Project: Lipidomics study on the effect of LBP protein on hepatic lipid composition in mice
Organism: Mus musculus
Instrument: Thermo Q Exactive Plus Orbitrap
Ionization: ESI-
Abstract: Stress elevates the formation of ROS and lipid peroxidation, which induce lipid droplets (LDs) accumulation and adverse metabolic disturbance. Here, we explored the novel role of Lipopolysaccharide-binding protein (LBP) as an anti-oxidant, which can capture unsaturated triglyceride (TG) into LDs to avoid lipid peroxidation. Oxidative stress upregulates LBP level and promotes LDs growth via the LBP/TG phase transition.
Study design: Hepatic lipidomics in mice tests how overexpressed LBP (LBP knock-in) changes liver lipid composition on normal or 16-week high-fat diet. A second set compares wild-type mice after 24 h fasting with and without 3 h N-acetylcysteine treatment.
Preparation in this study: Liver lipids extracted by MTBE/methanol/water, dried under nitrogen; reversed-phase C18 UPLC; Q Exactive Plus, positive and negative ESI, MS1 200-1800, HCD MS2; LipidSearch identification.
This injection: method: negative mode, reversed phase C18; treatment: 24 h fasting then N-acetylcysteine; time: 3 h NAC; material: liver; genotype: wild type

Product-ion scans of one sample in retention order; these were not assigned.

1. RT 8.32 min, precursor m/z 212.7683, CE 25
110.9509; I=100
126.2384; I=99
204.5583; I=81
210.5577; I=76

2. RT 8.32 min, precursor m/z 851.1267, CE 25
78.9579; I=2
87.9484; I=3
168.0425; I=7
224.0691; I=6
229.1958; I=6
255.2329; I=79
256.2363; I=21
283.2432; I=40
284.2466; I=16
327.2330; I=100
328.2363; I=45
462.3001; I=3
480.3098; I=18
481.3138; I=9
790.5405; I=28
791.5436; I=96

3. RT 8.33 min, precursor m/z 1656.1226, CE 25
87.8369; I=4
168.0423; I=3
229.1958; I=3
255.2328; I=38
283.2431; I=22
327.2328; I=61
480.3096; I=11
790.5392; I=100
850.5613; I=4

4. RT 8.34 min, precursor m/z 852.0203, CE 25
78.9578; I=3
87.9484; I=4
168.0427; I=7
224.0693; I=7
229.1957; I=6
230.1996; I=3
255.2328; I=79
256.2362; I=45
257.2396; I=2
283.2429; I=37
284.2463; I=31
285.2505; I=3
301.2265; I=4
327.2329; I=91
328.2363; I=85
329.2392; I=7
462.2993; I=2
463.3023; I=3
480.3090; I=14
481.3132; I=16
790.5427; I=7
791.5430; I=100
792.5458; I=39

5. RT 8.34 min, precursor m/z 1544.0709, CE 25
279.2329; I=100
476.2782; I=5
738.5089; I=42

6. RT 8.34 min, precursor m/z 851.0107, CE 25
87.9485; I=2
168.0425; I=7
224.0694; I=5
229.1955; I=6
255.2328; I=80
256.2362; I=11
283.2431; I=42
284.2461; I=10
327.2329; I=100
328.2361; I=26
462.2982; I=3
480.3093; I=17
481.3106; I=5
790.5401; I=44
791.5434; I=56

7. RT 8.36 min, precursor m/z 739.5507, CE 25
140.0109; I=3
279.2329; I=100
280.2361; I=79
476.2777; I=3
477.2823; I=4

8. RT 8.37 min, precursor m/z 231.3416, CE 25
91.0614; I=18
91.9161; I=15
99.9247; I=57
115.9197; I=64
116.9275; I=37
124.9390; I=16
143.9511; I=34
144.9104; I=18
144.9227; I=40
175.9409; I=59
186.9322; I=30
187.9417; I=100
189.0250; I=16

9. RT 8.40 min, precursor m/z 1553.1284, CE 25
76.3932; I=3
168.0424; I=5
255.2330; I=3
327.2332; I=5
687.5452; I=100
747.5677; I=2
790.5405; I=9

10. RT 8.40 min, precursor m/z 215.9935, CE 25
144.0082; I=2
215.9933; I=100

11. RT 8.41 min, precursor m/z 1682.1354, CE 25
87.8372; I=3
90.7277; I=3
168.0417; I=4
224.0694; I=3
229.1957; I=5
255.2328; I=30
281.2488; I=32
283.2430; I=32
301.2274; I=3
327.2329; I=100
480.3082; I=9
506.3264; I=10
790.5403; I=84
816.5558; I=87
850.5612; I=3
876.5781; I=4

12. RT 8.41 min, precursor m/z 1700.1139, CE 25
78.9576; I=4
97.5771; I=3
104.1759; I=3
118.2725; I=4
156.0099; I=4
159.6417; I=4
202.5832; I=3
229.1964; I=4
255.2322; I=24
268.9715; I=4
283.2424; I=15
327.2323; I=36
391.2276; I=5
452.2844; I=5
762.5085; I=46
894.5533; I=100

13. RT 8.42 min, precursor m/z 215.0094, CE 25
215.0094; I=100
215.0484; I=1
215.0587; I=1
215.1275; I=1

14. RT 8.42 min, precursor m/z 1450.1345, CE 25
168.0420; I=4
687.5451; I=100
747.5652; I=3

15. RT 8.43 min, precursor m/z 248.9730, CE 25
248.9111; I=1
248.9730; I=100
249.0217; I=1
249.0343; I=1

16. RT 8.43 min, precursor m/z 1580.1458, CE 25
76.3932; I=4
76.5046; I=2
78.9578; I=4
168.0422; I=8
281.2480; I=4
283.2430; I=2
327.2328; I=7
687.5452; I=100
688.5485; I=79
747.5684; I=2
816.5569; I=7
817.5574; I=7

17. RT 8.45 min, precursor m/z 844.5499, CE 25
78.9577; I=2
110.9475; I=1
134.9842; I=2
152.9949; I=13
176.0112; I=1
194.0218; I=3
211.1328; I=1
211.1515; I=1
229.1955; I=2
250.0485; I=3
255.2332; I=3
277.2173; I=3
279.2313; I=2
281.2483; I=1
283.2387; I=4
283.2682; I=38
301.2061; I=2
301.2430; I=2
303.2322; I=2
304.2372; I=2
327.2327; I=41
327.2771; I=2
419.2571; I=41
437.2725; I=1
463.2267; I=9
464.4094; I=1
501.4712; I=1
516.3079; I=3
534.3208; I=8
560.2820; I=1
712.4955; I=2
747.4824; I=1
844.5498; I=100

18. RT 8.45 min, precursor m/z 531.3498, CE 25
89.0042; I=1
99.9249; I=1
115.9200; I=1
132.8347; I=1
144.9224; I=1
162.8926; I=2
228.2078; I=1
301.2409; I=1
429.3565; I=2
457.3495; I=7
486.2741; I=1
487.2848; I=1
487.3608; I=8
531.3512; I=100

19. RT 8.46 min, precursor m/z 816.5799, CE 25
112.9848; I=3
168.0421; I=2
224.0696; I=2
229.1958; I=2
255.2332; I=2
279.2328; I=100
281.2484; I=44
283.2430; I=15
327.2328; I=36
506.3249; I=6
536.3360; I=4
554.3462; I=6
816.5715; I=70

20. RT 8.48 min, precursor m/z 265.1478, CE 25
96.9590; I=6
265.1478; I=100

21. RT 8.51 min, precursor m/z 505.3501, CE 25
76.9751; I=2
90.9758; I=2
184.7871; I=2
253.9593; I=2
297.7499; I=2
301.2358; I=5
398.3868; I=2
505.3509; I=100

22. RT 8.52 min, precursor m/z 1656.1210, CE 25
87.8377; I=3
98.5714; I=3
112.5258; I=3
121.9675; I=3
127.4872; I=3
154.7090; I=3
160.0744; I=3
168.0426; I=3
203.3464; I=2
226.6348; I=7
255.2328; I=36
257.6493; I=3
283.2424; I=17
301.2052; I=3
301.2376; I=4
327.2330; I=65
462.2969; I=3
480.3085; I=11
790.5400; I=100
791.5352; I=4
850.5564; I=3

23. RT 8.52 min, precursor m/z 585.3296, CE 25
159.0838; I=100

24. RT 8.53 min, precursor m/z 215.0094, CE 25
214.9597; I=1
215.0094; I=100
215.1271; I=1

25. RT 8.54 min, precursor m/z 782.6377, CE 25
78.9578; I=4
152.9951; I=5
168.0424; I=9
255.2327; I=12
283.2650; I=3
303.2329; I=8
319.2290; I=3
391.2250; I=9
409.2359; I=4
695.4670; I=8
722.6174; I=100

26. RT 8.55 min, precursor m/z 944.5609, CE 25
112.9846; I=100
176.9145; I=3
189.8900; I=3
255.2312; I=4
270.0109; I=3
300.1116; I=2
327.2331; I=4
386.8342; I=3
886.5432; I=4

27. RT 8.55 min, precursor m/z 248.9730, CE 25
248.9728; I=100
249.0218; I=1
249.0349; I=1
249.1498; I=1

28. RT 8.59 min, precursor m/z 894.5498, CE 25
112.9847; I=100
255.2326; I=12
283.2410; I=6
301.2350; I=3
303.2333; I=3
327.2338; I=21
452.2808; I=3
762.5058; I=17
766.5306; I=2
804.5151; I=2
894.5516; I=22

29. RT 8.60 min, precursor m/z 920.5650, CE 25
101.1078; I=8
152.9952; I=10
200.0778; I=8
226.1558; I=9
228.9596; I=12
281.2489; I=52
283.2444; I=23
327.2330; I=80
437.7298; I=8
478.3003; I=11
595.0128; I=8
660.7935; I=8
737.5372; I=8
788.5234; I=75
920.5719; I=100

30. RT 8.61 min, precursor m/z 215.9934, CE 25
144.0079; I=2
172.0036; I=1
215.9934; I=100

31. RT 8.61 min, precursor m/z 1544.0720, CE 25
78.9579; I=4
84.7224; I=3
84.8338; I=3
140.0107; I=7
196.0376; I=5
229.1958; I=6
255.2328; I=75
256.2361; I=16
283.2430; I=38
284.2460; I=11
327.2328; I=100
328.2364; I=33
434.2673; I=3
452.2784; I=20
453.2814; I=6
762.5085; I=82
763.5121; I=81

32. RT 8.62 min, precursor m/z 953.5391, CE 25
152.9949; I=3
223.0004; I=2
241.0116; I=11
283.2643; I=12
303.2325; I=12
419.2573; I=7
581.3121; I=8
885.5504; I=100

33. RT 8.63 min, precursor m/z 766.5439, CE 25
168.0423; I=4
224.0689; I=3
255.2327; I=42
259.2429; I=7
303.2326; I=100
480.3095; I=9
766.5389; I=23

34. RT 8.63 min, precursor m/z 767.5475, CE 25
168.0424; I=6
224.0690; I=4
255.2328; I=50
256.2361; I=28
259.2428; I=7
260.2461; I=5
303.2328; I=100
304.2361; I=85
480.3095; I=7
481.3133; I=9
767.5427; I=43

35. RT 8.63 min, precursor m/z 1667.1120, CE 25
78.9579; I=3
98.3934; I=4
152.9950; I=3
223.0010; I=2
241.0116; I=12
283.2641; I=13
303.2327; I=13
419.2570; I=7
581.3102; I=7
885.5496; I=100

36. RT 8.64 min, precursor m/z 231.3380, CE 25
76.8948; I=2
84.9380; I=2
85.9454; I=5
99.9247; I=57
100.9324; I=11
110.9394; I=3
115.9197; I=64
116.9275; I=29
128.9278; I=5
129.9348; I=3
141.9358; I=4
143.9511; I=30
144.9227; I=34
157.9306; I=11
175.9411; I=46
186.9333; I=22
187.9414; I=100
218.9232; I=14

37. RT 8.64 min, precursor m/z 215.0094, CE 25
214.9611; I=1
214.9706; I=1
215.0094; I=100
215.0487; I=1
215.0583; I=1
215.1280; I=1

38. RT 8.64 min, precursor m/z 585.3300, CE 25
98.2787; I=2
159.0840; I=100
301.2142; I=12

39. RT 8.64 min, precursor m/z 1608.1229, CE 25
85.1703; I=3
85.2817; I=2
168.0426; I=3
255.2329; I=38
256.2361; I=8
259.2430; I=6
303.2329; I=100
304.2362; I=29
480.3102; I=9
481.3130; I=3
766.5398; I=74
767.5431; I=68
826.5607; I=3
827.5656; I=3

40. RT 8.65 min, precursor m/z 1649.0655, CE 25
78.9579; I=2
98.3934; I=4
152.9950; I=3
223.0010; I=2
241.0116; I=11
283.2642; I=11
303.2330; I=12
419.2572; I=7
581.3102; I=7
885.5501; I=100
886.5518; I=4
